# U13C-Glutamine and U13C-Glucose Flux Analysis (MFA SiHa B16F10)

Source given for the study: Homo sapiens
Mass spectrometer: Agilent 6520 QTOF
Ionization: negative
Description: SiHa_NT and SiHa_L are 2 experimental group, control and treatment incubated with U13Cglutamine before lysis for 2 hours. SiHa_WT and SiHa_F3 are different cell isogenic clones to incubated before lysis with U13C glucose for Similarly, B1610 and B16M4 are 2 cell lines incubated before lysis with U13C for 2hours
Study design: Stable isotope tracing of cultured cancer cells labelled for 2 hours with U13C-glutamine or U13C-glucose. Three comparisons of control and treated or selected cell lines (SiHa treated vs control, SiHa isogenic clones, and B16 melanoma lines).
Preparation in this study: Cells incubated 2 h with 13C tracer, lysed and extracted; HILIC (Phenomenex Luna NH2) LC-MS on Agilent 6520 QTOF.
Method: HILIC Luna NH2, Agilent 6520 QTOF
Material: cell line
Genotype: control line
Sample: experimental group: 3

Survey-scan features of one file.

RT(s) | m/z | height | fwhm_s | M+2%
931 | 391.007 | 1.2e3 | 21 | -
931 | 294.070 | 1.1e3 | 6 | -
932 | 250.077 | 1.2e3 | 43 | -
933 | 528.166 | 3.0e3 | 22 | -
933 | 233.924 | 1.4e3 | 38 | -
934 | 345.085 | 1.5e3 | 22 | -
934 | 150.934 | 1.3e3 | 109 | -
934 | 235.179 | 1.3e3 | 26 | -
934 | 473.287 | 1.0e3 | 25 | -
935 | 234.923 | 1.6e3 | 32 | -
935 | 285.095 | 1.4e3 | 6 | -
935 | 193.056 | 1.3e3 | 13 | -
936 | 292.894 | 1.8e3 | 13 | -
936 | 285.100 | 1.6e3 | 12 | -
936 | 243.101 | 1.1e3 | 5 | -
937 | 267.092 | 2.8e3 | 9 | -
937 | 292.891 | 1.9e3 | 23 | -
937 | 296.044 | 1.4e3 | 10 | -
937 | 192.065 | 1.1e3 | 23 | -
938 | 247.045 | 2.4e3 | 16 | -
938 | 208.070 | 1.2e3 | 24 | -
938 | 198.960 | 1.2e3 | 10 | -
939 | 177.036 | 1.9e3 | 24 | -
940 | 454.111 | 3.1e3 | 27 | -
940 | 245.113 | 2.1e3 | 20 | -
940 | 157.122 | 1.4e3 | 57 | -
941 | 267.097 | 2.0e3 | 9 | -
941 | 345.076 | 1.4e3 | 10 | -
941 | 684.134 | 1.3e3 | 11 | -
941 | 310.898 | 1.2e3 | 9 | -
941 | 680.163 | 1.2e3 | 10 | -
942 | 204.913 | 3.1e3 | 25 | -
942 | 684.141 | 1.4e3 | 11 | -
942 | 325.022 | 1.3e3 | 8 | -
943 | 662.155 | 2.4e3 | 15 | 24
943 | 265.147 | 2.3e3 | 117 | -
943 | 405.156 | 1.6e3 | 49 | -
944 | 239.061 | 2.3e3 | 16 | -
944 | 689.176 | 1.4e3 | 13 | -
944 | 294.904 | 1.2e3 | 9 | -
944 | 288.911 | 1.2e3 | 15 | -
945 | 155.947 | 2.1e3 | 80 | -
945 | 377.054 | 1.8e3 | 16 | -
945 | 409.044 | 1.8e3 | 18 | -
945 | 274.091 | 1.3e3 | 8 | -
946 | 395.066 | 2.2e3 | 15 | -
946 | 461.038 | 1.3e3 | 12 | -
946 | 217.099 | 1.1e3 | 21 | -
947 | 157.077 | 3.7e3 | 18 | -
947 | 377.059 | 1.8e3 | 10 | -
948 | 667.189 | 1.9e3 | 17 | -
948 | 176.929 | 1.7e3 | 32 | -
948 | 304.062 | 1.7e3 | 16 | -
948 | 425.017 | 1.1e3 | 13 | -
949 | 371.047 | 2.8e3 | 20 | -
949 | 263.008 | 1.6e3 | 57 | -
949 | 193.051 | 1.3e3 | 7 | -
950 | 286.911 | 1.8e3 | 30 | -
951 | 441.130 | 1.1e3 | 9 | -
952 | 507.056 | 3.8e3 | 21 | -
952 | 566.108 | 3.7e3 | 13 | -
952 | 588.091 | 1.5e3 | 14 | -
952 | 208.935 | 1.4e3 | 40 | -
952 | 584.117 | 1.1e3 | 13 | -
953 | 203.068 | 3.6e3 | 12 | -
953 | 539.093 | 3.5e3 | 25 | -
953 | 218.068 | 3.1e3 | 14 | -
953 | 188.058 | 2.8e3 | 12 | -
953 | 561.074 | 2.1e3 | 22 | -
953 | 271.097 | 1.3e3 | 36 | -
953 | 450.173 | 1.2e3 | 11 | -
953 | 371.960 | 1.0e3 | 5 | -
954 | 149.037 | 1.8e3 | 14 | -
954 | 562.128 | 1.5e3 | 11 | -
954 | 150.936 | 1.3e3 | 32 | -
954 | 583.058 | 1.2e3 | 14 | -
955 | 130.055 | 1.9e3 | 15 | -
955 | 129.021 | 1.5e3 | 16 | -
955 | 145.060 | 1.2e3 | 16 | -
955 | 275.099 | 1.2e3 | 15 | -
956 | 544.126 | 3.1e3 | 13 | -
956 | 187.088 | 1.6e3 | 11 | -
956 | 261.008 | 1.1e3 | 16 | -
956 | 219.064 | 1.1e3 | 10 | -
957 | 190.019 | 2.4e3 | 4 | -
957 | 293.984 | 2.3e3 | 27 | -
957 | 439.100 | 1.1e3 | 8 | -
958 | 154.087 | 1.9e3 | 12 | -
958 | 204.054 | 1.5e3 | 6 | -
958 | 545.137 | 1.0e3 | 10 | -
959 | 366.992 | 1.5e3 | 11 | -
960 | 70.059 | 2.9e3 | 16 | -
960 | 333.959 | 2.1e3 | 21 | -
960 | 720.026 | 1.6e3 | 18 | -
960 | 68.052 | 1.2e3 | 14 | -
961 | 329.988 | 2.8e3 | 18 | -
961 | 176.934 | 2.7e3 | 24 | -
961 | 677.062 | 1.9e3 | 17 | -
961 | 925.056 | 1.7e3 | 15 | -
961 | 214.000 | 1.0e3 | 25 | -
962 | 371.962 | 1.3e3 | 23 | -
962 | 253.002 | 1.1e3 | 7 | -
963 | 501.030 | 3.3e3 | 16 | -
963 | 523.012 | 3.0e3 | 16 | -
963 | 909.081 | 2.8e3 | 14 | -
963 | 405.975 | 2.0e3 | 30 | -
963 | 309.981 | 1.9e3 | 24 | -
963 | 903.074 | 1.4e3 | 16 | -
963 | 177.036 | 1.4e3 | 17 | -
963 | 387.956 | 1.2e3 | 12 | -
963 | 772.109 | 1.1e3 | 20 | -
964 | 198.917 | 3.8e3 | 21 | -
964 | 887.099 | 3.5e3 | 15 | -
964 | 403.053 | 1.7e3 | 17 | -
964 | 736.007 | 1.6e3 | 18 | -
964 | 843.132 | 1.3e3 | 13 | -
964 | 212.035 | 1.2e3 | 12 | -
964 | 544.998 | 1.2e3 | 10 | -
964 | 445.052 | 1.2e3 | 15 | -
965 | 198.956 | 3.5e3 | 20 | -
965 | 670.055 | 2.9e3 | 17 | -
965 | 314.965 | 2.6e3 | 31 | -
965 | 409.946 | 1.9e3 | 26 | -
965 | 314.009 | 1.7e3 | 14 | -
965 | 180.909 | 1.5e3 | 20 | -
965 | 285.097 | 1.3e3 | 11 | -
965 | 750.128 | 1.3e3 | 22 | -
965 | 538.984 | 1.2e3 | 15 | -
965 | 757.994 | 1.2e3 | 20 | -
965 | 947.041 | 1.1e3 | 19 | -
965 | 488.016 | 1.1e3 | 24 | -
965 | 1098.132 | 1.0e3 | 6 | -
966 | 367.945 | 3.2e3 | 22 | -
966 | 714.023 | 2.5e3 | 19 | -
966 | 655.083 | 2.5e3 | 18 | -
966 | 71.015 | 2.0e3 | 23 | -
966 | 508.994 | 1.6e3 | 24 | -
966 | 931.062 | 1.3e3 | 15 | -
966 | 544.990 | 1.2e3 | 15 | -
966 | 158.928 | 1.2e3 | 8 | -
966 | 635.122 | 1.2e3 | 4 | -
966 | 331.959 | 1.1e3 | 10 | -
966 | 317.978 | 1.1e3 | 10 | -
966 | 518.959 | 1.0e3 | 22 | -
967 | 211.034 | 3.8e3 | 5 | -
967 | 365.969 | 3.1e3 | 25 | -
968 | 118.016 | 3.4e3 | 26 | -
968 | 174.954 | 3.2e3 | 124 | -
968 | 315.969 | 1.7e3 | 26 | -
968 | 73.028 | 1.6e3 | 24 | -
968 | 316.972 | 1.6e3 | 23 | -
970 | 237.993 | 2.0e3 | 34 | -
970 | 235.992 | 1.7e3 | 16 | -
970 | 524.973 | 1.6e3 | 22 | -
971 | 239.999 | 2.5e3 | 30 | -
972 | 616.135 | 2.4e3 | 4 | -
972 | 193.034 | 2.0e3 | 7 | -
972 | 210.913 | 1.3e3 | 12 | -
972 | 317.974 | 1.2e3 | 24 | -
973 | 845.110 | 1.7e3 | 16 | -
973 | 806.989 | 1.7e3 | 218 | -
973 | 116.008 | 1.7e3 | 24 | -
974 | 238.996 | 2.7e3 | 28 | -
974 | 867.095 | 1.2e3 | 12 | 88
974 | 846.129 | 1.1e3 | 11 | -
975 | 839.091 | 3.3e3 | 14 | 21
975 | 861.075 | 2.5e3 | 13 | -
975 | 387.959 | 1.1e3 | 5 | -
975 | 844.109 | 1.1e3 | 7 | -
976 | 877.048 | 1.5e3 | 14 | -
976 | 883.061 | 1.5e3 | 14 | -
977 | 826.066 | 2.3e3 | 12 | -
977 | 842.043 | 1.4e3 | 15 | -
977 | 329.058 | 1.0e3 | 25 | -
978 | 610.082 | 3.2e3 | 10 | -
978 | 569.077 | 2.6e3 | 6 | -
978 | 983.001 | 1.6e3 | 176 | -
978 | 641.098 | 1.6e3 | 20 | -
978 | 265.150 | 1.4e3 | 11 | -
978 | 318.064 | 1.2e3 | 18 | -
979 | 656.055 | 2.1e3 | 10 | -
979 | 809.099 | 1.1e3 | 13 | -
980 | 804.083 | 3.4e3 | 14 | -
980 | 672.027 | 2.1e3 | 17 | -
980 | 655.060 | 1.7e3 | 16 | -
980 | 177.034 | 1.3e3 | 18 | -
980 | 621.125 | 1.3e3 | 12 | -
980 | 610.554 | 1.1e3 | 9 | -
981 | 635.093 | 3.3e3 | 11 | -
981 | 666.011 | 2.3e3 | 19 | -
981 | 494.046 | 1.7e3 | 23 | -
981 | 820.055 | 1.2e3 | 16 | -
981 | 198.911 | 1.1e3 | 13 | -
982 | 536.067 | 1.7e3 | 20 | -
982 | 192.067 | 1.2e3 | 9 | -
982 | 657.074 | 1.2e3 | 12 | -
983 | 563.067 | 3.2e3 | 23 | -
983 | 306.548 | 2.6e3 | 20 | -
983 | 238.993 | 2.4e3 | 7 | -
983 | 649.043 | 1.7e3 | 25 | -
